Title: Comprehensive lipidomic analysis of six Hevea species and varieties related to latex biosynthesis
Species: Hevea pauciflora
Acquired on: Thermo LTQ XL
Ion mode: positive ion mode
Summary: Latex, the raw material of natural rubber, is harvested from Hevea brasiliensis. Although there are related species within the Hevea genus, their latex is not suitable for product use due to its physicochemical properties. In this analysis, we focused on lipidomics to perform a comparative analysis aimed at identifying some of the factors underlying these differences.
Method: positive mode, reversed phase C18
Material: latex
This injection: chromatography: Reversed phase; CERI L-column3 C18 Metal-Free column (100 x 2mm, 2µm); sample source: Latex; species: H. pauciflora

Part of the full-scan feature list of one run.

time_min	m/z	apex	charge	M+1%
6.40	503.1	5.1e3	-	-
6.44	221.1	4.7e3	-	-
6.44	223.1	2.2e3	-	-
6.53	341.1	4.3e3	-	-
6.54	359.0	4.0e3	-	-
6.55	503.1	6.4e3	-	-
6.67	583.2	2.7e3	-	-
6.68	355.1	7.6e3	-	-
6.68	341.1	4.1e3	-	-
6.72	223.1	2.9e3	-	-
6.74	415.0	4.9e3	-	-
6.74	503.1	4.8e3	1	44
6.74	415.1	1.8e3	-	-
6.77	1146.6	2.7e3	-	-
6.79	503.1	6.0e3	-	-
6.79	341.1	3.9e3	-	-
6.83	281.2	1.9e3	-	-
6.88	223.1	2.1e3	-	-
6.95	281.1	3.8e3	-	-
6.96	221.1	3.5e3	-	-
7.04	519.1	2.7e3	-	-
7.10	503.1	7.4e3	-	-
7.10	595.2	3.2e3	-	-
7.11	299.1	4.4e3	-	-
7.11	583.2	3.3e3	-	-
7.12	1146.6	2.8e3	-	-
7.16	519.1	3.4e3	-	-
7.17	415.0	6.0e3	-	-
7.17	281.0	3.9e3	-	-
7.19	223.1	2.9e3	-	-
7.30	216.4	1.3e3	-	-
7.31	341.1	3.9e3	-	-
7.37	341.1	4.4e3	-	-
7.46	359.0	4.0e3	-	-
7.48	503.1	7.8e3	-	-
7.50	219.2	2.0e3	-	-
7.52	341.1	4.2e3	-	-
7.52	790.4	2.4e3	-	-
7.60	223.0	3.2e3	-	-
7.61	355.1	7.4e3	-	-
7.61	519.1	4.0e3	-	-
7.61	504.2	2.9e3	-	-
7.61	225.0	2.2e3	-	-
7.64	341.1	3.8e3	-	-
7.65	1303.2	1.9e3	-	-
7.67	299.1	4.7e3	-	-
7.71	223.0	2.4e3	-	-
7.74	595.2	4.8e3	-	-
7.76	341.1	4.6e3	-	-
7.76	1163.7	1.8e3	-	-
7.79	596.2	3.4e3	-	-
7.81	219.2	2.1e3	-	-
7.83	429.1	4.3e3	-	-
7.92	519.1	3.1e3	-	-
7.93	1106.7	3.6e3	-	-
7.96	595.2	4.7e3	-	-
7.96	762.3	2.2e3	-	-
7.97	341.1	3.8e3	-	-
8.01	583.2	4.1e3	-	-
8.02	791.4	2.5e3	-	-
8.04	596.2	2.2e3	-	-
8.08	497.2	2.6e3	-	-
8.10	1106.7	4.1e3	-	-
8.12	1129.9	5.6e3	-	-
8.12	359.0	4.3e3	-	-
8.12	341.1	4.2e3	-	-
8.23	497.2	3.0e3	-	-
8.23	356.0	2.1e3	-	-
8.24	790.4	4.8e3	-	-
8.24	429.1	4.3e3	-	-
8.24	504.1	3.0e3	-	-
8.25	341.1	4.0e3	-	-
8.35	639.2	2.2e3	-	-
8.37	341.1	4.6e3	-	-
8.38	621.2	2.7e3	-	-
8.38	281.1	2.7e3	-	-
8.43	595.2	7.2e3	-	-
8.44	745.3	2.9e3	-	-
8.47	341.1	4.0e3	-	-
8.52	401.1	2.5e3	-	-
8.59	355.1	7.7e3	-	-
8.60	341.1	5.0e3	-	-
8.61	429.1	4.1e3	-	-
8.61	583.2	3.6e3	-	-
8.61	1163.6	2.2e3	-	-
8.62	595.2	7.8e3	-	-
8.62	533.4	2.8e3	-	-
8.69	341.1	4.5e3	-	-
8.69	209.1	2.2e3	-	-
8.74	528.4	5.3e3	-	-
8.74	596.2	3.9e3	-	-
8.76	359.0	3.4e3	-	-
8.79	621.2	2.1e3	-	-
8.81	281.1	2.7e3	-	-
8.82	221.1	4.2e3	-	-
8.82	767.3	3.1e3	-	-
8.83	281.1	4.4e3	-	-
8.83	504.1	2.3e3	-	-
8.83	533.3	1.9e3	-	-
8.88	519.2	2.1e3	-	-
8.90	790.4	7.8e3	-	-
8.90	341.1	3.2e3	-	-
8.90	209.0	1.6e3	-	-
8.93	746.3	2.4e3	-	-
8.96	762.3	4.3e3	1	59
8.96	497.2	3.8e3	-	-
8.97	503.1	5.9e3	-	-
8.97	639.2	4.6e3	-	-
8.98	745.3	4.8e3	-	-
8.99	519.1	1.9e3	-	-
9.00	791.4	4.4e3	-	-
9.00	1163.6	1.9e3	-	-
9.13	557.3	6.8e3	-	-
9.13	346.3	6.0e3	-	-
9.13	717.3	5.2e3	-	-
9.16	492.3	9.2e3	-	-
9.16	649.3	7.7e3	-	-
9.16	571.4	6.5e3	-	-
9.16	1129.9	5.9e3	-	-
9.16	671.3	5.1e3	-	-
9.16	258.1	4.5e3	-	-
9.16	613.4	3.6e3	-	-
9.16	639.4	3.1e3	-	-
9.21	550.4	4.6e3	-	-
9.23	791.4	4.6e3	-	-
9.24	281.1	2.7e3	-	-
9.27	639.2	4.7e3	-	-
9.27	219.2	3.2e3	-	-
9.31	503.1	4.9e3	-	-
9.31	225.0	2.6e3	-	-
9.34	341.1	5.9e3	-	-
9.34	359.0	4.5e3	-	-
9.34	1032.5	2.8e3	-	-
9.34	583.2	2.2e3	-	-
9.40	504.2	2.6e3	-	-
9.42	299.1	5.3e3	-	-
9.42	1031.5	3.9e3	-	-
9.47	621.2	3.8e3	-	-
9.48	503.1	7.8e3	-	-
9.48	597.3	2.4e3	-	-
9.48	583.1	2.1e3	-	-
9.52	219.2	2.6e3	-	-
9.55	341.1	4.7e3	-	-
9.58	488.3	3.5e3	-	-
9.62	431.2	3.3e3	-	-
9.63	359.0	4.3e3	-	-
9.74	225.0	2.8e3	-	-
9.75	639.2	4.7e3	1	66
9.77	247.2	2.3e3	-	-
9.78	265.3	9.0e3	-	-
9.78	487.3	8.1e3	-	-
9.78	339.3	3.4e3	-	-
9.78	379.3	2.0e3	-	-
9.81	283.3	5.5e3	-	-
9.85	300.3	6.1e3	-	-
9.85	547.4	2.6e3	-	-
9.90	1146.6	2.9e3	-	-
9.90	219.2	2.7e3	-	-
9.90	431.2	2.7e3	-	-
9.91	349.2	2.4e3	-	-
9.98	1038.5	9.0e3	1	68
9.98	503.1	7.1e3	1	39
9.98	311.3	5.0e3	-	-
9.98	845.4	2.0e3	-	-
10.01	596.2	2.7e3	-	-
10.05	1012.5	6.1e3	-	-
10.07	341.1	5.4e3	-	-
10.08	594.6	3.4e3	-	-
10.08	203.2	3.0e3	-	-
10.12	993.4	6.1e3	-	-
10.12	415.0	5.9e3	-	-
10.12	1015.4	2.7e3	-	-
10.13	532.4	5.7e3	-	-
10.13	299.1	4.5e3	-	-
10.13	331.2	3.6e3	-	-
10.17	579.1	1.8e3	-	-
10.20	341.1	4.6e3	-	-
10.20	1296.6	3.5e3	1	79
10.20	281.1	3.0e3	-	-
10.20	209.1	2.1e3	-	-
10.34	411.2	7.1e3	-	-
10.34	429.1	5.7e3	-	-
10.34	576.4	4.2e3	-	-
10.34	307.1	2.0e3	-	-
10.46	341.1	5.2e3	-	-
10.46	359.0	5.0e3	-	-
10.49	281.1	4.1e3	-	-
10.53	579.2	2.7e3	-	-
10.54	1260.5	3.9e3	-	-
10.57	762.3	3.0e3	-	-
10.60	339.3	9.3e3	-	-
10.70	341.1	5.4e3	-	-
10.71	355.1	9.3e3	-	-
10.71	401.1	2.9e3	-	-
10.73	223.1	5.0e3	-	-
10.73	221.1	4.4e3	-	-
10.73	767.3	2.4e3	-	-
10.73	504.1	2.3e3	-	-
10.74	774.5	3.1e3	-	-
10.74	640.2	1.9e3	-	-
